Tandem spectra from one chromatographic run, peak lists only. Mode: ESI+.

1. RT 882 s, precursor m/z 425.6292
ProductMz    rel. int.
407.090      999
410.031      418
408.301      368
367.177      317
409.217      309
402.210      276
226.224      274
380.341      259
327.897      256
239.148      226
219.241      219
382.330      213
244.183      199
360.303      191

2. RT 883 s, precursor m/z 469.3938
ProductMz    rel. int.
451.297      999
270.156      738
467.313      589
450.376      508
283.096      323
368.414      287
425.326      270
452.335      263
386.428      241
422.325      238
409.348      229
239.102      200
369.268      195
231.116      194

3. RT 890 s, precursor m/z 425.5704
ProductMz    rel. int.
407.259      999
395.009      285
239.180      276
408.270      252
410.015      188
244.206      186
259.202      170
406.259      162
313.230      157
243.225      151
355.241      136
251.100      131
231.149      130
301.092      126

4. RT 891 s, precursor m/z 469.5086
ProductMz    rel. int.
467.406      999
451.287      765
283.126      623
452.236      297
230.190      235
453.326      191
341.225      187
312.368      166
425.196      166
450.885      154
397.346      154
284.154      153
450.373      150
325.144      145

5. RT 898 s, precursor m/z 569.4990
ProductMz    rel. int.
313.159      999
255.139      352
314.105      154
271.080      140
371.169      82
550.256      41
522.230      33
535.320      30

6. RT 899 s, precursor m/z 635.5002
ProductMz    rel. int.
633.400      999
620.297      286
311.254      241
579.268      232
621.351      222
243.065      208
617.335      196
283.264      190
578.276      178
284.252      175
339.298      173
516.864      160
573.223      151
564.303      141

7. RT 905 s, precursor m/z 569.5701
ProductMz    rel. int.
313.166      999
371.194      957
553.286      278
551.401      242
535.349      241
255.158      203
271.152      186
425.310      163
327.215      151
311.358      136
550.261      117
372.125      109
312.277      109
213.179      105

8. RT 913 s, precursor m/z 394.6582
ProductMz    rel. int.
134.140      999
323.256      490
322.223      250
135.140      100
282.187      78
324.307      59
324.115      35

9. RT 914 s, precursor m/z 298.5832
ProductMz    rel. int.
280.131      999
279.069      484
254.925      482
226.964      324
125.115      275
257.145      267
102.108      234
281.088      232
293.804      219
289.128      182
184.115      158
241.115      142
282.772      139
286.709      135

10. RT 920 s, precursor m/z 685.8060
ProductMz    rel. int.
662.820      999
641.428      674
640.191      647
352.085      500
683.351      489
638.274      415
515.326      368
415.053      358
368.335      325
648.397      288
516.397      251
393.397      237
496.179      236
431.118      217

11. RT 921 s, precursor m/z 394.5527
ProductMz    rel. int.
268.159      999
269.142      388
267.151      231
323.226      200
335.242      158
134.099      152
199.078      116
336.255      106
211.064      100
309.180      89
213.200      85
377.232      72
322.234      71
241.129      61

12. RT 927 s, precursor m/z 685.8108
ProductMz    rel. int.
669.359      999
683.321      685
615.435      513
429.166      503
616.866      392
640.269      378
629.422      373
641.116      357
557.366      356
522.334      355
683.557      319
527.329      268
468.147      265
684.268      261

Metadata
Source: Fungi
MS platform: amaZon X
Preparation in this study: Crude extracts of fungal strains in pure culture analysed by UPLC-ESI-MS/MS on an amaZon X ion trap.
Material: crude extract of pure fungal culture
Method: UPLC-ESI-MS/MS, amaZon X
Setting: root endosphere isolate
Study: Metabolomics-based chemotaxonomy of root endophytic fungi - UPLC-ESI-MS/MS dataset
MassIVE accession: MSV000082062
